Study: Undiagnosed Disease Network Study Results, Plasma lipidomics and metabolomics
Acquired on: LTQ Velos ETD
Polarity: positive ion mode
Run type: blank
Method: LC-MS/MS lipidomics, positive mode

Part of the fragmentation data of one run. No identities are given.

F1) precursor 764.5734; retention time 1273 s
| MZ | Int. |
| ---: | ---: |
| 623.6878 | 116 |
| 663.4308 | 109 |
| 666.5832 | 144 |
| 679.0846 | 199 |
| 679.9200 | 166 |
| 701.2882 | 127 |
| 704.3607 | 167 |
| 705.2918 | 108 |
| 706.3411 | 125 |
| 718.7605 | 173 |
| 729.7173 | 190 |
| 746.4211 | 1000 |
| 747.5954 | 628 |
| 748.5137 | 115 |

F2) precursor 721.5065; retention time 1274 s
| MZ | Int. |
| ---: | ---: |
| 287.1468 | 413 |
| 331.2972 | 736 |
| 371.9670 | 700 |
| 422.6913 | 442 |
| 435.2437 | 514 |
| 635.9581 | 1000 |
| 636.5738 | 597 |
| 661.6490 | 444 |
| 663.5430 | 346 |
| 664.5007 | 440 |
| 686.6245 | 505 |
| 702.9841 | 736 |
| 703.9740 | 336 |
| 704.9956 | 573 |

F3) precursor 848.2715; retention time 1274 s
| MZ | Int. |
| ---: | ---: |
| 106.8728 | 32 |
| 149.0455 | 107 |
| 158.1933 | 35 |
| 223.0649 | 102 |
| 225.0436 | 75 |
| 266.9986 | 163 |
| 281.0512 | 317 |
| 285.0101 | 315 |
| 299.0620 | 228 |
| 306.7358 | 34 |
| 341.0183 | 362 |
| 355.0703 | 1000 |
| 359.0298 | 254 |
| 429.0877 | 85 |

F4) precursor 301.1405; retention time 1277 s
| MZ | Int. |
| ---: | ---: |
| 107.0143 | 33 |
| 170.8900 | 73 |
| 179.9564 | 85 |
| 199.0681 | 32 |
| 237.1284 | 30 |
| 240.2993 | 1000 |
| 241.0474 | 106 |
| 245.1627 | 145 |
| 256.2966 | 25 |
| 259.0968 | 140 |
| 265.2399 | 36 |
| 275.0674 | 26 |
| 283.1578 | 159 |
| 284.2226 | 42 |

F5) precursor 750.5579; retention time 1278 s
| MZ | Int. |
| ---: | ---: |
| 493.2133 | 122 |
| 607.2719 | 144 |
| 652.6282 | 173 |
| 663.4335 | 1000 |
| 664.9328 | 458 |
| 686.4273 | 128 |
| 687.3846 | 247 |
| 692.3919 | 162 |
| 713.0469 | 119 |
| 719.7014 | 136 |
| 731.7264 | 267 |
| 732.5219 | 473 |
| 733.3351 | 464 |
| 741.1248 | 124 |

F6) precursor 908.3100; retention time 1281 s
| MZ | Int. |
| ---: | ---: |
| 280.8869 | 230 |
| 283.0212 | 107 |
| 355.0090 | 1000 |
| 355.9678 | 565 |
| 356.9531 | 854 |
| 371.0114 | 122 |
| 429.0313 | 148 |
| 431.0768 | 274 |
| 445.0919 | 127 |
| 503.0200 | 146 |
| 504.1783 | 151 |
| 505.0088 | 219 |
| 816.1566 | 264 |
| 817.0849 | 882 |

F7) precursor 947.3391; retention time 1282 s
| MZ | Int. |
| ---: | ---: |
| 663.4703 | 199 |
| 669.5372 | 219 |
| 809.7837 | 244 |
| 811.7564 | 253 |
| 861.7377 | 634 |
| 862.5020 | 1000 |
| 883.8567 | 436 |
| 884.8116 | 446 |
| 887.3367 | 364 |
| 910.9436 | 313 |
| 913.7393 | 289 |
| 928.8384 | 914 |
| 929.6989 | 917 |
| 930.5720 | 276 |

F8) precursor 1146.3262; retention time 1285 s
| MZ | Int. |
| ---: | ---: |
| 281.1331 | 130 |
| 341.0612 | 234 |
| 355.0616 | 334 |
| 372.1196 | 129 |
| 429.0769 | 397 |
| 430.0796 | 452 |
| 445.9521 | 228 |
| 503.1033 | 131 |
| 742.2424 | 127 |
| 1062.5128 | 129 |
| 1110.3816 | 160 |
| 1111.1772 | 318 |
| 1112.2091 | 1000 |
| 1129.8959 | 136 |

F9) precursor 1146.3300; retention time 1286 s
| MZ | Int. |
| ---: | ---: |
| 355.0451 | 493 |
| 371.2979 | 258 |
| 429.1213 | 646 |
| 445.2536 | 125 |
| 503.1735 | 168 |
| 655.2850 | 138 |
| 871.3485 | 116 |
| 1061.3707 | 129 |
| 1095.0592 | 216 |
| 1100.7861 | 295 |
| 1102.7981 | 158 |
| 1109.6042 | 143 |
| 1111.1792 | 1000 |
| 1126.6125 | 146 |

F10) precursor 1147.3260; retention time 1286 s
| MZ | Int. |
| ---: | ---: |
| 253.0063 | 73 |
| 281.0092 | 123 |
| 285.2357 | 116 |
| 341.0205 | 62 |
| 355.0530 | 65 |
| 446.1200 | 54 |
| 448.0267 | 68 |
| 503.9305 | 178 |
| 901.7986 | 114 |
| 1020.3495 | 48 |
| 1113.3695 | 418 |
| 1114.2914 | 1000 |
| 1130.7390 | 207 |
| 1131.8569 | 146 |

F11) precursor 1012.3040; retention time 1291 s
| MZ | Int. |
| ---: | ---: |
| 281.0503 | 437 |
| 341.0422 | 245 |
| 355.0693 | 795 |
| 371.0469 | 187 |
| 429.0959 | 1000 |
| 503.0218 | 717 |
| 927.1785 | 346 |
| 949.8085 | 199 |
| 952.2332 | 213 |
| 963.1258 | 551 |
| 977.1232 | 392 |
| 993.8448 | 314 |
| 994.7376 | 277 |
| 996.0312 | 222 |

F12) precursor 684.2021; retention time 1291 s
| MZ | Int. |
| ---: | ---: |
| 149.0455 | 428 |
| 221.0853 | 541 |
| 225.0439 | 374 |
| 239.0959 | 168 |
| 281.0522 | 219 |
| 285.0107 | 264 |
| 341.0190 | 1000 |
| 342.0193 | 342 |
| 355.0715 | 575 |
| 356.0719 | 215 |
| 359.0296 | 751 |
| 360.0299 | 266 |
| 400.9861 | 175 |
| 429.0899 | 255 |

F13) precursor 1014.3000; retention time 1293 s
| MZ | Int. |
| ---: | ---: |
| 281.0114 | 896 |
| 355.0593 | 655 |
| 356.1967 | 490 |
| 357.0599 | 589 |
| 429.0233 | 452 |
| 430.0471 | 952 |
| 430.9379 | 457 |
| 503.1761 | 1000 |
| 505.0321 | 723 |
| 929.1588 | 698 |
| 951.5773 | 648 |
| 965.1368 | 595 |
| 979.2081 | 449 |
| 996.9453 | 577 |

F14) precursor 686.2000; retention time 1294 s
| MZ | Int. |
| ---: | ---: |
| 149.0451 | 553 |
| 221.0846 | 687 |
| 225.0435 | 452 |
| 341.0180 | 992 |
| 342.0184 | 525 |
| 343.0159 | 1000 |
| 355.0704 | 628 |
| 356.0708 | 381 |
| 357.0679 | 694 |
| 359.0289 | 681 |
| 360.0294 | 438 |
| 361.0264 | 798 |
| 429.0891 | 304 |
| 431.0874 | 505 |

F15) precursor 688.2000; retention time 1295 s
| MZ | Int. |
| ---: | ---: |
| 149.0449 | 462 |
| 221.0847 | 455 |
| 223.0804 | 395 |
| 341.0176 | 344 |
| 342.0177 | 383 |
| 343.0155 | 1000 |
| 344.0156 | 452 |
| 345.0131 | 399 |
| 357.0678 | 747 |
| 359.0603 | 332 |
| 361.0262 | 873 |
| 362.0264 | 361 |
| 363.0246 | 368 |
| 431.0873 | 401 |

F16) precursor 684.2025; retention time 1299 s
| MZ | Int. |
| ---: | ---: |
| 149.0450 | 290 |
| 207.0325 | 85 |
| 221.0846 | 491 |
| 225.0432 | 302 |
| 239.0952 | 138 |
| 266.9992 | 92 |
| 281.0513 | 202 |
| 285.0100 | 170 |
| 299.0620 | 134 |
| 341.0179 | 1000 |
| 355.0704 | 719 |
| 359.0288 | 808 |
| 400.9846 | 170 |
| 429.0887 | 424 |

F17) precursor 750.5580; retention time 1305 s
| MZ | Int. |
| ---: | ---: |
| 663.5002 | 1000 |
| 665.0155 | 926 |
| 666.0136 | 393 |
| 676.9459 | 241 |
| 687.5070 | 411 |
| 689.4702 | 342 |
| 690.5623 | 597 |
| 692.5901 | 262 |
| 707.5275 | 265 |
| 715.6082 | 387 |
| 719.5517 | 281 |
| 731.7239 | 265 |
| 732.5143 | 907 |
| 733.5846 | 559 |

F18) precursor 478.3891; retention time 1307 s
| MZ | Int. |
| ---: | ---: |
| 168.1021 | 112 |
| 297.3325 | 103 |
| 391.3415 | 190 |
| 392.9490 | 114 |
| 415.0015 | 159 |
| 418.3901 | 188 |
| 419.1916 | 318 |
| 420.2120 | 182 |
| 437.2150 | 127 |
| 442.2180 | 159 |
| 460.2715 | 1000 |
| 461.4245 | 545 |
| 467.6981 | 120 |
| 469.1897 | 95 |

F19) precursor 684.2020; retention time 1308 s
| MZ | Int. |
| ---: | ---: |
| 149.0452 | 309 |
| 207.0329 | 94 |
| 221.0848 | 475 |
| 225.0435 | 297 |
| 239.0955 | 170 |
| 266.9995 | 96 |
| 281.0516 | 206 |
| 285.0101 | 202 |
| 299.0625 | 136 |
| 341.0182 | 1000 |
| 355.0707 | 703 |
| 359.0292 | 777 |
| 400.9856 | 158 |
| 429.0892 | 420 |

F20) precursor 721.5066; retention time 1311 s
| MZ | Int. |
| ---: | ---: |
| 591.6127 | 176 |
| 633.4739 | 156 |
| 636.2452 | 710 |
| 647.5275 | 195 |
| 660.4264 | 161 |
| 661.3758 | 538 |
| 662.5201 | 209 |
| 663.4675 | 195 |
| 675.5317 | 166 |
| 694.5692 | 372 |
| 702.5878 | 263 |
| 703.7139 | 1000 |
| 704.6088 | 648 |
| 711.6908 | 159 |

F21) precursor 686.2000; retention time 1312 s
| MZ | Int. |
| ---: | ---: |
| 149.0451 | 525 |
| 221.0847 | 665 |
| 225.0435 | 469 |
| 281.0511 | 277 |
| 341.0183 | 896 |
| 342.0189 | 495 |
| 343.0155 | 1000 |
| 355.0706 | 735 |
| 356.0714 | 349 |
| 357.0677 | 667 |
| 359.0289 | 768 |
| 360.0290 | 447 |
| 361.0265 | 829 |
| 431.0869 | 581 |

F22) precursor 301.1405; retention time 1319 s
| MZ | Int. |
| ---: | ---: |
| 163.1848 | 72 |
| 172.0674 | 22 |
| 179.0884 | 34 |
| 227.1708 | 62 |
| 240.2461 | 1000 |
| 241.1933 | 29 |
| 242.0727 | 28 |
| 243.2029 | 50 |
| 245.1348 | 123 |
| 260.0247 | 65 |
| 273.1942 | 61 |
| 277.9806 | 36 |
| 283.2853 | 136 |
| 284.2561 | 178 |

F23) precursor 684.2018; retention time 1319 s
| MZ | Int. |
| ---: | ---: |
| 147.0658 | 91 |
| 149.0451 | 314 |
| 221.0847 | 489 |
| 225.0433 | 315 |
| 239.0953 | 159 |
| 266.9991 | 89 |
| 281.0515 | 189 |
| 285.0100 | 189 |
| 299.0620 | 141 |
| 341.0181 | 1000 |
| 355.0705 | 730 |
| 359.0290 | 786 |
| 400.9853 | 183 |
| 429.0890 | 441 |

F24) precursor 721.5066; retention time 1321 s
| MZ | Int. |
| ---: | ---: |
| 465.4788 | 131 |
| 595.4131 | 112 |
| 621.4806 | 153 |
| 636.4228 | 460 |
| 637.2615 | 105 |
| 658.8727 | 182 |
| 661.4689 | 1000 |
| 663.4528 | 198 |
| 675.6563 | 224 |
| 685.6830 | 399 |
| 694.6721 | 291 |
| 702.8071 | 287 |
| 703.5878 | 555 |
| 704.5911 | 552 |

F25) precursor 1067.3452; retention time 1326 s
| MZ | Int. |
| ---: | ---: |
| 713.5484 | 177 |
| 719.4188 | 223 |
| 934.5638 | 205 |
| 978.8575 | 332 |
| 981.6428 | 233 |
| 982.4072 | 543 |
| 1003.3705 | 174 |
| 1007.0869 | 434 |
| 1023.9361 | 195 |
| 1030.7722 | 230 |
| 1031.6577 | 286 |
| 1048.7762 | 995 |
| 1049.7357 | 1000 |
| 1058.3086 | 297 |

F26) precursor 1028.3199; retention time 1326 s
| MZ | Int. |
| ---: | ---: |
| 355.1537 | 1000 |
| 356.0782 | 647 |
| 429.0648 | 859 |
| 430.2022 | 742 |
| 431.0744 | 941 |
| 503.1133 | 442 |
| 727.5516 | 429 |
| 942.9039 | 730 |
| 964.2109 | 580 |
| 965.2033 | 598 |
| 982.7497 | 387 |
| 989.3138 | 372 |
| 997.8799 | 588 |
| 1009.7742 | 548 |

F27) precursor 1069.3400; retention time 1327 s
| MZ | Int. |
| ---: | ---: |
| 358.1745 | 305 |
| 644.3502 | 430 |
| 852.6508 | 304 |
| 909.6263 | 310 |
| 921.3011 | 340 |
| 950.0433 | 385 |
| 981.1911 | 610 |
| 984.1697 | 517 |
| 995.8049 | 436 |
| 1006.6534 | 953 |
| 1007.5445 | 521 |
| 1009.8176 | 652 |
| 1050.8938 | 543 |
| 1051.8707 | 1000 |

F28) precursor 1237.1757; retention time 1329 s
| MZ | Int. |
| ---: | ---: |
| 1013.0784 | 66 |
| 1027.0526 | 135 |
| 1100.0874 | 115 |
| 1101.0800 | 613 |
| 1114.2274 | 68 |
| 1115.1390 | 381 |
| 1131.0853 | 82 |
| 1188.1711 | 120 |
| 1189.0631 | 1000 |
| 1203.0227 | 795 |
| 1204.2407 | 48 |
| 1205.1412 | 264 |
| 1219.5956 | 44 |
| 1221.2490 | 94 |

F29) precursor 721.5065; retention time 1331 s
| MZ | Int. |
| ---: | ---: |
| 193.1045 | 187 |
| 373.2878 | 159 |
| 465.3065 | 196 |
| 636.2031 | 900 |
| 647.5287 | 157 |
| 661.5099 | 1000 |
| 663.4183 | 285 |
| 675.4305 | 161 |
| 677.5251 | 173 |
| 678.6180 | 193 |
| 685.5690 | 234 |
| 694.6942 | 381 |
| 703.3267 | 877 |
| 704.4164 | 452 |

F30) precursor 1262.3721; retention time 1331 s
| MZ | Int. |
| ---: | ---: |
| 758.9653 | 334 |
| 879.9239 | 333 |
| 998.6713 | 248 |
| 1019.6398 | 350 |
| 1030.6407 | 220 |
| 1077.2878 | 242 |
| 1144.5488 | 434 |
| 1147.1426 | 218 |
| 1175.1273 | 775 |
| 1177.4988 | 257 |
| 1178.8694 | 1000 |
| 1214.6432 | 307 |
| 1231.5936 | 837 |
| 1245.6636 | 369 |

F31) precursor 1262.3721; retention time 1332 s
| MZ | Int. |
| ---: | ---: |
| 558.0484 | 196 |
| 1107.8566 | 259 |
| 1171.8503 | 194 |
| 1173.1692 | 347 |
| 1174.0813 | 1000 |
| 1176.9062 | 663 |
| 1177.8616 | 696 |
| 1201.8254 | 264 |
| 1202.4369 | 143 |
| 1205.0470 | 431 |
| 1225.3036 | 164 |
| 1229.8733 | 322 |
| 1243.7880 | 693 |
| 1244.9869 | 341 |

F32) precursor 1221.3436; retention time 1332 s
| MZ | Int. |
| ---: | ---: |
| 341.0334 | 145 |
| 355.0723 | 205 |
| 357.1248 | 110 |
| 372.1521 | 120 |
| 429.0662 | 286 |
| 430.1358 | 223 |
| 431.1168 | 123 |
| 445.9980 | 116 |
| 503.2016 | 293 |
| 1161.9376 | 101 |
| 1171.1620 | 204 |
| 1185.9817 | 267 |
| 1187.1846 | 1000 |
| 1203.9554 | 183 |

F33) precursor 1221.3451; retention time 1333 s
| MZ | Int. |
| ---: | ---: |
| 267.8781 | 102 |
| 341.1493 | 95 |
| 342.0223 | 132 |
| 355.2194 | 178 |
| 356.1179 | 162 |
| 371.1528 | 120 |
| 429.1045 | 244 |
| 430.1620 | 171 |
| 652.1080 | 139 |
| 812.2646 | 106 |
| 975.7819 | 151 |
| 1184.9392 | 79 |
| 1186.2177 | 1000 |
| 1203.9120 | 125 |

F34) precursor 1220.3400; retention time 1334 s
| MZ | Int. |
| ---: | ---: |
| 281.0239 | 368 |
| 326.0490 | 103 |
| 341.2560 | 220 |
| 355.1472 | 697 |
| 369.2604 | 102 |
| 429.1339 | 619 |
| 445.0252 | 135 |
| 503.2296 | 499 |
| 741.1627 | 104 |
| 974.0808 | 101 |
| 1183.0779 | 317 |
| 1184.4833 | 308 |
| 1185.3285 | 1000 |
| 1202.9910 | 193 |

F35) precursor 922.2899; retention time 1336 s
| MZ | Int. |
| ---: | ---: |
| 149.0448 | 111 |
| 221.0850 | 51 |
| 223.0638 | 124 |
| 225.0432 | 134 |
| 266.9992 | 194 |
| 281.0513 | 332 |
| 285.0101 | 363 |
| 299.0620 | 230 |
| 341.0178 | 406 |
| 355.0703 | 1000 |
| 359.0290 | 331 |
| 371.1030 | 44 |
| 415.0383 | 48 |
| 429.0878 | 89 |

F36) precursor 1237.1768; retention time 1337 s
| MZ | Int. |
| ---: | ---: |
| 889.5064 | 74 |
| 1011.8551 | 110 |
| 1026.0243 | 138 |
| 1099.9285 | 730 |
| 1112.9764 | 104 |
| 1114.0338 | 450 |
| 1129.8187 | 771 |
| 1152.0376 | 76 |
| 1187.0240 | 100 |
| 1187.9459 | 1000 |
| 1202.0923 | 474 |
| 1203.9830 | 164 |
| 1219.3877 | 85 |
| 1220.0743 | 124 |

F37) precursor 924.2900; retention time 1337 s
| MZ | Int. |
| ---: | ---: |
| 149.0446 | 164 |
| 223.0635 | 154 |
| 225.0424 | 184 |
| 281.0504 | 286 |
| 285.0099 | 325 |
| 299.0616 | 236 |
| 341.0182 | 353 |
| 342.0204 | 134 |
| 343.0154 | 167 |
| 355.0699 | 1000 |
| 356.0707 | 309 |
| 357.0676 | 481 |
| 359.0276 | 228 |
| 361.0270 | 154 |

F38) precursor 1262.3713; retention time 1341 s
| MZ | Int. |
| ---: | ---: |
| 517.3530 | 120 |
| 844.8637 | 146 |
| 1025.3893 | 128 |
| 1136.7219 | 95 |
| 1174.9076 | 345 |
| 1178.6366 | 370 |
| 1203.1364 | 148 |
| 1203.8624 | 140 |
| 1206.0045 | 272 |
| 1224.7889 | 403 |
| 1227.9860 | 282 |
| 1242.7213 | 1000 |
| 1245.0576 | 312 |
| 1245.7589 | 265 |

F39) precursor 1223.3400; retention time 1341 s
| MZ | Int. |
| ---: | ---: |
| 780.8844 | 192 |
| 835.3751 | 185 |
| 966.1832 | 273 |
| 1011.8394 | 485 |
| 1012.9706 | 168 |
| 1047.1866 | 169 |
| 1061.5553 | 329 |
| 1062.3412 | 198 |
| 1135.2008 | 176 |
| 1138.2133 | 390 |
| 1154.6663 | 573 |
| 1165.4554 | 491 |
| 1187.0986 | 995 |
| 1188.1248 | 1000 |

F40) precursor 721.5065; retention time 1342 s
| MZ | Int. |
| ---: | ---: |
| 465.2114 | 116 |
| 533.3659 | 120 |
| 605.3452 | 142 |
| 607.4112 | 129 |
| 635.6766 | 106 |
| 636.3815 | 341 |
| 660.3845 | 122 |
| 661.4725 | 611 |
| 662.7117 | 169 |
| 674.5247 | 115 |
| 675.5670 | 139 |
| 694.5801 | 239 |
| 703.3968 | 1000 |
| 704.4814 | 376 |

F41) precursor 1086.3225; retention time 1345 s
| MZ | Int. |
| ---: | ---: |
| 281.0394 | 79 |
| 341.0611 | 45 |
| 355.0512 | 335 |
| 429.0005 | 156 |
| 503.0038 | 144 |
| 964.9943 | 266 |
| 1025.8137 | 48 |
| 1037.1115 | 147 |
| 1051.0199 | 53 |
| 1052.3849 | 143 |
| 1053.0280 | 1000 |
| 1067.5544 | 58 |
| 1068.9250 | 696 |
| 1069.8617 | 75 |

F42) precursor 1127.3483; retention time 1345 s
| MZ | Int. |
| ---: | ---: |
| 780.4485 | 254 |
| 799.9402 | 201 |
| 858.6714 | 262 |
| 936.0120 | 203 |
| 992.2729 | 264 |
| 1043.4313 | 477 |
| 1066.8025 | 242 |
| 1067.9338 | 390 |
| 1069.0271 | 485 |
| 1070.5299 | 272 |
| 1076.8517 | 251 |
| 1109.9779 | 1000 |
| 1111.0015 | 764 |
| 1111.7810 | 182 |

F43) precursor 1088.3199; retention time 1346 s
| MZ | Int. |
| ---: | ---: |
| 355.1261 | 77 |
| 356.2452 | 36 |
| 429.1778 | 35 |
| 893.1623 | 47 |
| 966.1655 | 35 |
| 967.0217 | 316 |
| 1003.6929 | 58 |
| 1038.1398 | 38 |
| 1039.2167 | 70 |
| 1052.9023 | 82 |
| 1055.0101 | 1000 |
| 1056.0099 | 36 |
| 1069.9158 | 104 |
| 1071.0571 | 644 |

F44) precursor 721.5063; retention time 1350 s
| MZ | Int. |
| ---: | ---: |
| 465.3665 | 63 |
| 483.4251 | 72 |
| 595.3547 | 75 |
| 636.3088 | 203 |
| 637.0226 | 72 |
| 660.5681 | 73 |
| 661.4418 | 270 |
| 663.5491 | 151 |
| 685.5055 | 131 |
| 694.6603 | 156 |
| 703.0012 | 125 |
| 703.6707 | 346 |
| 704.5247 | 166 |
| 721.5063 | 1000 |

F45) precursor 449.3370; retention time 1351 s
| MZ | Int. |
| ---: | ---: |
| 238.9816 | 79 |
| 281.2134 | 78 |
| 290.0018 | 80 |
| 323.2315 | 107 |
| 361.3553 | 145 |
| 363.8041 | 181 |
| 374.9518 | 88 |
| 389.1236 | 320 |
| 390.0211 | 79 |
| 391.2435 | 226 |
| 413.4491 | 92 |
| 431.2283 | 1000 |
| 432.1797 | 242 |
| 440.4106 | 156 |

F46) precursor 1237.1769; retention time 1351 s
| MZ | Int. |
| ---: | ---: |
| 831.5267 | 97 |
| 847.3813 | 138 |
| 1053.8888 | 196 |
| 1099.8998 | 159 |
| 1100.9011 | 685 |
| 1114.9657 | 222 |
| 1130.9855 | 130 |
| 1153.0372 | 260 |
| 1188.8412 | 1000 |
| 1203.0365 | 152 |
| 1204.0676 | 154 |
| 1204.9238 | 296 |
| 1220.3362 | 248 |
| 1221.0985 | 130 |

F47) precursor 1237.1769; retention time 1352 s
| MZ | Int. |
| ---: | ---: |
| 584.6735 | 93 |
| 1025.9426 | 216 |
| 1099.7877 | 591 |
| 1101.7780 | 119 |
| 1113.2300 | 228 |
| 1114.0902 | 251 |
| 1123.7898 | 106 |
| 1125.9304 | 92 |
| 1151.8396 | 137 |
| 1152.5887 | 243 |
| 1188.0220 | 1000 |
| 1202.1089 | 339 |
| 1204.0475 | 348 |
| 1220.0552 | 297 |

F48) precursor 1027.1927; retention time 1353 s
| MZ | Int. |
| ---: | ---: |
| 744.8778 | 13 |
| 817.9708 | 13 |
| 819.0259 | 35 |
| 831.9408 | 13 |
| 833.1011 | 31 |
| 905.1561 | 18 |
| 906.0858 | 76 |
| 906.9838 | 366 |
| 921.1442 | 23 |
| 993.5807 | 24 |
| 995.0086 | 1000 |
| 995.8322 | 18 |
| 1009.8098 | 12 |
| 1011.0077 | 137 |

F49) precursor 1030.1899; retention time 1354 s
| MZ | Int. |
| ---: | ---: |
| 746.2418 | 11 |
| 747.1482 | 11 |
| 820.0800 | 13 |
| 821.0413 | 37 |
| 834.0378 | 13 |
| 835.0075 | 27 |
| 907.2257 | 45 |
| 908.1268 | 71 |
| 909.0821 | 265 |
| 995.7430 | 18 |
| 997.0709 | 1000 |
| 997.8256 | 15 |
| 1012.4420 | 33 |
| 1013.1582 | 136 |

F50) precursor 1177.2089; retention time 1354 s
| MZ | Int. |
| ---: | ---: |
| 758.3632 | 46 |
| 878.9480 | 50 |
| 952.9198 | 246 |
| 966.1745 | 83 |
| 967.0497 | 178 |
| 1040.8716 | 586 |
| 1045.6205 | 45 |
| 1054.9365 | 169 |
| 1129.0121 | 620 |
| 1142.9979 | 1000 |
| 1143.8562 | 81 |
| 1145.1017 | 248 |
| 1159.6147 | 64 |
| 1161.0143 | 343 |

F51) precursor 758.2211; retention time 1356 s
| MZ | Int. |
| ---: | ---: |
| 147.0662 | 167 |
| 149.0453 | 680 |
| 221.0852 | 541 |
| 225.0438 | 319 |
| 239.0958 | 156 |
| 281.0520 | 1000 |
| 282.0524 | 170 |
| 299.0627 | 708 |
| 341.0188 | 691 |
| 344.9776 | 166 |
| 355.0713 | 463 |
| 359.0295 | 513 |
| 415.0381 | 549 |
| 429.0898 | 175 |

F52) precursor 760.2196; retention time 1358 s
| MZ | Int. |
| ---: | ---: |
| 149.0450 | 916 |
| 221.0846 | 575 |
| 281.0514 | 1000 |
| 282.0521 | 385 |
| 283.0485 | 431 |
| 299.0619 | 751 |
| 301.0595 | 373 |
| 341.0180 | 565 |
| 343.0156 | 490 |
| 355.0703 | 385 |
| 359.0288 | 449 |
| 361.0267 | 400 |
| 415.0370 | 354 |
| 417.0351 | 525 |

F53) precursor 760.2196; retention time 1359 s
| MZ | Int. |
| ---: | ---: |
| 149.0450 | 1000 |
| 151.0417 | 348 |
| 221.0846 | 504 |
| 223.0811 | 387 |
| 281.0514 | 608 |
| 282.0517 | 516 |
| 283.0487 | 793 |
| 299.0620 | 549 |
| 300.0624 | 369 |
| 301.0594 | 634 |
| 343.0154 | 695 |
| 357.0681 | 400 |
| 361.0261 | 582 |
| 417.0352 | 477 |

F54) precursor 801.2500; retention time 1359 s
| MZ | Int. |
| ---: | ---: |
| 537.3354 | 328 |
| 547.5143 | 544 |
| 548.3760 | 1000 |
| 549.3854 | 437 |
| 564.3658 | 357 |
| 626.3912 | 353 |
| 644.6495 | 480 |
| 647.5178 | 408 |
| 671.7587 | 327 |
| 704.8984 | 472 |
| 760.1162 | 778 |
| 779.7681 | 506 |
| 782.7961 | 756 |
| 783.7793 | 677 |

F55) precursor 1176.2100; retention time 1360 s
| MZ | Int. |
| ---: | ---: |
| 878.0004 | 133 |
| 906.0187 | 91 |
| 951.9910 | 210 |
| 966.0021 | 335 |
| 1039.7539 | 816 |
| 1053.9471 | 352 |
| 1091.9218 | 80 |
| 1109.9038 | 63 |
| 1127.4095 | 60 |
| 1128.0465 | 664 |
| 1142.0221 | 1000 |
| 1143.0038 | 89 |
| 1158.8917 | 119 |
| 1159.6951 | 60 |

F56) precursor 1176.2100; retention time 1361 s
| MZ | Int. |
| ---: | ---: |
| 622.9983 | 56 |
| 816.9403 | 72 |
| 876.8290 | 106 |
| 950.9338 | 186 |
| 965.0076 | 210 |
| 1038.9473 | 1000 |
| 1052.9873 | 298 |
| 1068.8639 | 171 |
| 1126.9572 | 505 |
| 1140.3311 | 250 |
| 1141.0084 | 837 |
| 1141.8014 | 81 |
| 1143.0403 | 131 |
| 1159.0984 | 120 |

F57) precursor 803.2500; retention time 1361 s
| MZ | Int. |
| ---: | ---: |
| 413.2715 | 1000 |
| 559.5032 | 74 |
| 670.4551 | 74 |
| 718.3468 | 121 |
| 721.3221 | 69 |
| 730.4472 | 69 |
| 741.7335 | 104 |
| 743.4311 | 308 |
| 745.2624 | 157 |
| 750.5786 | 152 |
| 765.5921 | 109 |
| 767.4193 | 239 |
| 784.5682 | 137 |
| 785.4449 | 414 |

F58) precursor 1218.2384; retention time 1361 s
| MZ | Int. |
| ---: | ---: |
| 761.2982 | 402 |
| 836.8455 | 172 |
| 916.7086 | 305 |
| 1114.3000 | 491 |
| 1134.1417 | 689 |
| 1135.9062 | 194 |
| 1155.7141 | 203 |
| 1175.0103 | 270 |
| 1175.8220 | 233 |
| 1178.1609 | 326 |
| 1188.8713 | 495 |
| 1198.4813 | 222 |
| 1200.9805 | 1000 |
| 1202.5542 | 321 |

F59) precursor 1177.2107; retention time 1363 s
| MZ | Int. |
| ---: | ---: |
| 819.9896 | 115 |
| 954.0692 | 171 |
| 1041.1285 | 299 |
| 1042.1465 | 505 |
| 1055.4557 | 115 |
| 1056.3400 | 252 |
| 1129.4834 | 155 |
| 1130.2324 | 435 |
| 1133.4557 | 118 |
| 1143.1071 | 164 |
| 1143.9868 | 1000 |
| 1144.7212 | 132 |
| 1146.0001 | 109 |
| 1161.9521 | 125 |

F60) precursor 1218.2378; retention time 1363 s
| MZ | Int. |
| ---: | ---: |
| 307.2970 | 211 |
| 599.6156 | 505 |
| 911.7702 | 245 |
| 975.6996 | 271 |
| 1039.8031 | 279 |
| 1048.4706 | 214 |
| 1085.3839 | 261 |
| 1133.0135 | 764 |
| 1137.9435 | 439 |
| 1146.2529 | 315 |
| 1161.9484 | 221 |
| 1173.6252 | 374 |
| 1182.8046 | 238 |
| 1200.0952 | 1000 |

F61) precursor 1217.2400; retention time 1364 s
| MZ | Int. |
| ---: | ---: |
| 827.1359 | 239 |
| 840.6501 | 353 |
| 1081.8219 | 567 |
| 1132.1670 | 567 |
| 1157.5463 | 256 |
| 1159.2284 | 465 |
| 1171.0291 | 524 |
| 1172.4939 | 374 |
| 1175.1713 | 302 |
| 1180.7896 | 563 |
| 1186.8867 | 242 |
| 1195.0153 | 340 |
| 1198.7007 | 1000 |
| 1199.6642 | 545 |

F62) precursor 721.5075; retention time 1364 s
| MZ | Int. |
| ---: | ---: |
| 152.9046 | 873 |
| 282.0071 | 905 |
| 331.3379 | 850 |
| 336.2278 | 847 |
| 344.6759 | 1000 |
| 345.3054 | 870 |
| 350.2591 | 853 |
| 685.1434 | 712 |

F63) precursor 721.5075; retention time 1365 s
| MZ | Int. |
| ---: | ---: |
| 465.3317 | 190 |
| 575.4114 | 179 |
| 591.3129 | 183 |
| 636.2103 | 680 |
| 637.0212 | 232 |
| 661.2599 | 742 |
| 662.5219 | 295 |
| 663.3349 | 363 |
| 685.4858 | 494 |
| 686.5504 | 197 |
| 694.5804 | 536 |
| 702.5364 | 333 |
| 703.5075 | 1000 |
| 704.5746 | 806 |

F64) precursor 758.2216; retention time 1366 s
| MZ | Int. |
| ---: | ---: |
| 147.0658 | 166 |
| 149.0450 | 625 |
| 221.0846 | 474 |
| 225.0432 | 280 |
| 239.0953 | 167 |
| 281.0514 | 1000 |
| 285.0095 | 117 |
| 299.0620 | 766 |
| 341.0181 | 704 |
| 344.9766 | 179 |
| 355.0705 | 527 |
| 359.0289 | 548 |
| 415.0372 | 624 |
| 429.0891 | 165 |

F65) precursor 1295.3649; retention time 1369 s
| MZ | Int. |
| ---: | ---: |
| 281.1470 | 85 |
| 324.9587 | 132 |
| 341.2798 | 171 |
| 343.0342 | 161 |
| 355.0956 | 305 |
| 355.9944 | 151 |
| 357.1737 | 104 |
| 429.0872 | 108 |
| 430.0875 | 146 |
| 431.1329 | 157 |
| 445.1130 | 123 |
| 503.1348 | 106 |
| 1260.0562 | 166 |
| 1261.1044 | 1000 |

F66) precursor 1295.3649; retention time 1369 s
| MZ | Int. |
| ---: | ---: |
| 282.2517 | 111 |
| 298.9652 | 201 |
| 341.1075 | 110 |
| 355.1096 | 267 |
| 356.1520 | 112 |
| 429.0629 | 231 |
| 430.0564 | 229 |
| 443.0902 | 82 |
| 503.2466 | 181 |
| 504.0829 | 103 |
| 946.9846 | 187 |
| 1259.0111 | 356 |
| 1260.2617 | 1000 |
| 1277.2562 | 89 |

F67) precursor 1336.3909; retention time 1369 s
| MZ | Int. |
| ---: | ---: |
| 758.5367 | 795 |
| 998.6580 | 476 |
| 1064.6588 | 274 |
| 1160.0768 | 320 |
| 1165.9391 | 977 |
| 1190.2352 | 670 |
| 1198.9646 | 721 |
| 1247.9736 | 1000 |
| 1248.6187 | 973 |
| 1304.7394 | 485 |
| 1305.8132 | 149 |
| 1306.6902 | 606 |
| 1318.1893 | 488 |

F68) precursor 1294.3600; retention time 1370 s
| MZ | Int. |
| ---: | ---: |
| 281.1075 | 276 |
| 340.9494 | 226 |
| 355.0971 | 261 |
| 365.0940 | 85 |
| 429.0072 | 819 |
| 445.1901 | 130 |
| 503.1996 | 237 |
| 1037.3809 | 94 |
| 1040.6898 | 123 |
| 1081.9611 | 124 |
| 1257.8473 | 260 |
| 1259.2618 | 1000 |
| 1262.7509 | 87 |
| 1276.3823 | 184 |

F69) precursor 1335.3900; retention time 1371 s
| MZ | Int. |
| ---: | ---: |
| 605.3694 | 329 |
| 943.0708 | 335 |
| 952.5493 | 386 |
| 1002.0928 | 406 |
| 1176.7262 | 1000 |
| 1195.8712 | 868 |
| 1244.3158 | 244 |
| 1247.1791 | 801 |
| 1250.4227 | 408 |
| 1271.8925 | 424 |
| 1288.6420 | 620 |
| 1305.9501 | 691 |
| 1317.1392 | 464 |
| 1317.9274 | 431 |

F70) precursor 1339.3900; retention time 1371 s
| MZ | Int. |
| ---: | ---: |
| 866.8510 | 110 |
| 1117.1294 | 1000 |
| 1224.5585 | 466 |
| 1233.2072 | 411 |
| 1271.6674 | 210 |
| 1279.1180 | 222 |
| 1280.2548 | 940 |
| 1310.0459 | 256 |
| 1314.5648 | 269 |
| 1320.8533 | 252 |
| 1321.7242 | 530 |

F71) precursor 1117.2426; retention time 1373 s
| MZ | Int. |
| ---: | ---: |
| 893.1157 | 134 |
| 907.0253 | 345 |
| 981.0472 | 272 |
| 994.2532 | 141 |
| 995.0998 | 1000 |
| 1011.1393 | 300 |
| 1015.3572 | 130 |
| 1068.8831 | 425 |
| 1082.4919 | 208 |
| 1083.2847 | 245 |
| 1084.5214 | 100 |
| 1085.2333 | 213 |
| 1100.4323 | 137 |
| 1101.1812 | 287 |

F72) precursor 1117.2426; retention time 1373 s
| MZ | Int. |
| ---: | ---: |
| 818.0919 | 136 |
| 892.1157 | 119 |
| 904.9944 | 156 |
| 906.0469 | 318 |
| 980.0901 | 166 |
| 993.4711 | 392 |
| 994.2017 | 1000 |
| 1010.1512 | 415 |
| 1068.2544 | 431 |
| 1078.8447 | 97 |
| 1082.1433 | 217 |
| 1084.0885 | 98 |
| 1098.8397 | 220 |
| 1100.0314 | 572 |

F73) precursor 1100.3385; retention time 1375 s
| MZ | Int. |
| ---: | ---: |
| 281.0215 | 373 |
| 355.1029 | 1000 |
| 429.0387 | 499 |
| 697.0418 | 192 |
| 1011.6231 | 523 |
| 1012.3851 | 275 |
| 1015.4996 | 417 |
| 1037.3038 | 589 |
| 1039.8041 | 471 |
| 1040.9253 | 632 |
| 1064.1753 | 257 |
| 1064.8571 | 229 |
| 1081.7845 | 862 |
| 1082.7673 | 757 |

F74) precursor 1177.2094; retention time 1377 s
| MZ | Int. |
| ---: | ---: |
| 657.2972 | 389 |
| 706.7650 | 486 |
| 1040.9082 | 583 |
| 1042.2340 | 854 |
| 1046.0254 | 551 |
| 1049.4944 | 487 |
| 1090.3707 | 453 |
| 1128.8999 | 590 |
| 1142.2037 | 881 |
| 1143.0797 | 1000 |
| 1147.4532 | 724 |
| 1161.0033 | 981 |
| 1167.2012 | 412 |
| 1169.5416 | 868 |

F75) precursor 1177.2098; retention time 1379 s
| MZ | Int. |
| ---: | ---: |
| 417.2934 | 440 |
| 816.9026 | 467 |
| 951.9227 | 583 |
| 1056.1257 | 443 |
| 1064.4218 | 521 |
| 1069.2555 | 621 |
| 1119.7130 | 667 |
| 1133.4110 | 550 |
| 1142.1392 | 674 |
| 1149.2245 | 461 |
| 1159.0387 | 721 |
| 1159.8763 | 1000 |
| 1160.4838 | 810 |
| 1168.5503 | 745 |

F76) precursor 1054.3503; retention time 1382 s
| MZ | Int. |
| ---: | ---: |
| 281.0365 | 516 |
| 281.9283 | 431 |
| 340.9259 | 470 |
| 355.1035 | 372 |
| 429.0916 | 920 |
| 429.9789 | 911 |
| 503.0690 | 929 |
| 504.0522 | 709 |
| 963.9966 | 952 |
| 966.8580 | 1000 |
| 967.4738 | 251 |
| 970.8716 | 275 |
| 1036.8181 | 739 |
| 1037.8019 | 586 |

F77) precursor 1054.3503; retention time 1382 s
| MZ | Int. |
| ---: | ---: |
| 280.9898 | 313 |
| 341.0441 | 337 |
| 355.0524 | 648 |
| 428.9923 | 1000 |
| 445.1700 | 212 |
| 503.0133 | 526 |
| 832.1000 | 332 |
| 891.9302 | 245 |
| 963.2673 | 389 |
| 966.0113 | 914 |
| 969.6151 | 166 |
| 991.6663 | 222 |
| 1035.8510 | 760 |
| 1036.9027 | 875 |

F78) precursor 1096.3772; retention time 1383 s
| MZ | Int. |
| ---: | ---: |
| 763.1753 | 133 |
| 784.4595 | 173 |
| 887.3904 | 162 |
| 966.9009 | 132 |
| 996.9077 | 143 |
| 998.8795 | 282 |
| 1012.4677 | 226 |
| 1018.5366 | 169 |
| 1037.2909 | 122 |
| 1045.8757 | 181 |
| 1061.3939 | 235 |
| 1076.4647 | 129 |
| 1078.8044 | 1000 |
| 1079.8568 | 508 |

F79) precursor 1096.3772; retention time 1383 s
| MZ | Int. |
| ---: | ---: |
| 759.8226 | 255 |
| 829.6218 | 210 |
| 854.6736 | 143 |
| 964.7018 | 178 |
| 1011.7057 | 161 |
| 1033.5223 | 255 |
| 1036.1272 | 172 |
| 1036.9288 | 176 |
| 1052.0000 | 167 |
| 1070.4087 | 214 |
| 1075.7887 | 208 |
| 1077.2904 | 183 |
| 1078.0428 | 1000 |
| 1078.8931 | 482 |

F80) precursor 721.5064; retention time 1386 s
| MZ | Int. |
| ---: | ---: |
| 124.9148 | 630 |
| 216.8900 | 723 |
| 268.1730 | 652 |
| 282.3286 | 633 |
| 285.7968 | 579 |
| 342.2266 | 606 |
| 371.1673 | 1000 |
| 420.7765 | 771 |
| 588.9175 | 733 |
| 617.8546 | 751 |
| 667.4921 | 781 |
| 694.0188 | 625 |
| 707.6972 | 638 |
| 712.1592 | 702 |

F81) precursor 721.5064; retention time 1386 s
| MZ | Int. |
| ---: | ---: |
| 559.5743 | 113 |
| 633.8021 | 107 |
| 636.2327 | 623 |
| 637.0555 | 106 |
| 661.4648 | 494 |
| 662.6066 | 132 |
| 663.4902 | 212 |
| 677.4953 | 154 |
| 685.5085 | 215 |
| 686.6404 | 185 |
| 694.5118 | 212 |
| 702.6974 | 318 |
| 703.6148 | 1000 |
| 704.6481 | 215 |

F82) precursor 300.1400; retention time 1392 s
| MZ | Int. |
| ---: | ---: |
| 165.1792 | 323 |
| 168.0633 | 187 |
| 200.0103 | 302 |
| 202.1523 | 224 |
| 240.0699 | 479 |
| 241.0258 | 742 |
| 245.0866 | 100 |
| 254.7473 | 84 |
| 257.1607 | 82 |
| 264.2179 | 137 |
| 269.3025 | 151 |
| 272.2459 | 157 |
| 282.1607 | 1000 |
| 283.1573 | 958 |

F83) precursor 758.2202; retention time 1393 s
| MZ | Int. |
| ---: | ---: |
| 147.0661 | 167 |
| 149.0452 | 719 |
| 184.0736 | 346 |
| 221.0849 | 560 |
| 225.0436 | 312 |
| 239.0956 | 209 |
| 281.0518 | 1000 |
| 285.0100 | 160 |
| 299.0623 | 859 |
| 341.0181 | 750 |
| 355.0707 | 515 |
| 359.0291 | 598 |
| 415.0373 | 614 |
| 429.0883 | 184 |

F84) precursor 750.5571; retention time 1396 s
| MZ | Int. |
| ---: | ---: |
| 493.1671 | 90 |
| 494.3813 | 104 |
| 626.5624 | 193 |
| 663.2720 | 241 |
| 665.2401 | 216 |
| 687.2554 | 258 |
| 690.4651 | 388 |
| 691.4279 | 123 |
| 692.3843 | 177 |
| 715.5765 | 347 |
| 731.7271 | 237 |
| 732.5595 | 561 |
| 733.5593 | 251 |
| 750.5511 | 1000 |

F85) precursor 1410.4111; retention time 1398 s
| MZ | Int. |
| ---: | ---: |
| 917.5098 | 275 |
| 1189.2709 | 408 |
| 1223.8016 | 319 |
| 1252.0419 | 252 |
| 1318.2037 | 173 |
| 1325.8340 | 326 |
| 1326.7397 | 1000 |
| 1333.8950 | 293 |
| 1367.2319 | 114 |
| 1393.3823 | 259 |

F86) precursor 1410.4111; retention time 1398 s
| MZ | Int. |
| ---: | ---: |
| 445.0818 | 492 |
| 842.3413 | 392 |
| 1089.2988 | 445 |
| 1128.9451 | 593 |
| 1188.0150 | 251 |
| 1223.2007 | 624 |
| 1234.1091 | 414 |
| 1241.8929 | 1000 |
| 1262.1809 | 764 |
| 1324.0383 | 482 |
| 1352.4341 | 873 |
| 1357.2527 | 467 |
| 1375.1257 | 841 |
| 1392.3627 | 318 |

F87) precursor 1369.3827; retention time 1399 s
| MZ | Int. |
| ---: | ---: |
| 325.9415 | 109 |
| 343.0505 | 105 |
| 355.1592 | 480 |
| 429.1025 | 549 |
| 430.3044 | 154 |
| 503.0703 | 364 |
| 504.2036 | 182 |
| 519.1430 | 154 |
| 873.1680 | 143 |
| 912.9436 | 121 |
| 1240.0406 | 109 |
| 1333.5015 | 267 |
| 1334.4814 | 330 |
| 1335.1799 | 1000 |

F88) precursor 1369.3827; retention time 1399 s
| MZ | Int. |
| ---: | ---: |
| 295.1826 | 116 |
| 324.9523 | 146 |
| 340.9885 | 398 |
| 341.9533 | 120 |
| 355.1296 | 550 |
| 356.0497 | 158 |
| 371.2607 | 121 |
| 429.0952 | 190 |
| 430.0840 | 309 |
| 504.2545 | 236 |
| 1251.1877 | 97 |
| 1317.1215 | 107 |
| 1332.5093 | 267 |
| 1333.9851 | 1000 |

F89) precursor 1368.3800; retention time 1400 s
| MZ | Int. |
| ---: | ---: |
| 325.0623 | 177 |
| 327.0104 | 229 |
| 341.0326 | 131 |
| 355.0705 | 926 |
| 429.1882 | 520 |
| 431.2528 | 109 |
| 503.1152 | 499 |
| 955.2991 | 153 |
| 1278.5343 | 114 |
| 1283.8882 | 232 |
| 1307.9371 | 110 |
| 1309.0427 | 313 |
| 1332.4576 | 810 |
| 1333.2949 | 1000 |

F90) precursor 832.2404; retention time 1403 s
| MZ | Int. |
| ---: | ---: |
| 149.0452 | 315 |
| 221.0849 | 460 |
| 225.0435 | 174 |
| 239.0956 | 150 |
| 266.9996 | 90 |
| 281.0518 | 446 |
| 285.0102 | 223 |
| 299.0624 | 334 |
| 341.0184 | 260 |
| 344.9774 | 87 |
| 355.0708 | 1000 |
| 359.0291 | 190 |
| 400.9854 | 127 |
| 415.0377 | 255 |

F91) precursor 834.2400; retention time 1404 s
| MZ | Int. |
| ---: | ---: |
| 149.0450 | 515 |
| 221.0847 | 634 |
| 225.0432 | 256 |
| 239.0954 | 207 |
| 281.0515 | 551 |
| 282.0519 | 191 |
| 283.0489 | 210 |
| 285.0099 | 272 |
| 299.0621 | 406 |
| 341.0175 | 250 |
| 355.0705 | 1000 |
| 356.0708 | 459 |
| 357.0680 | 662 |
| 417.0353 | 215 |
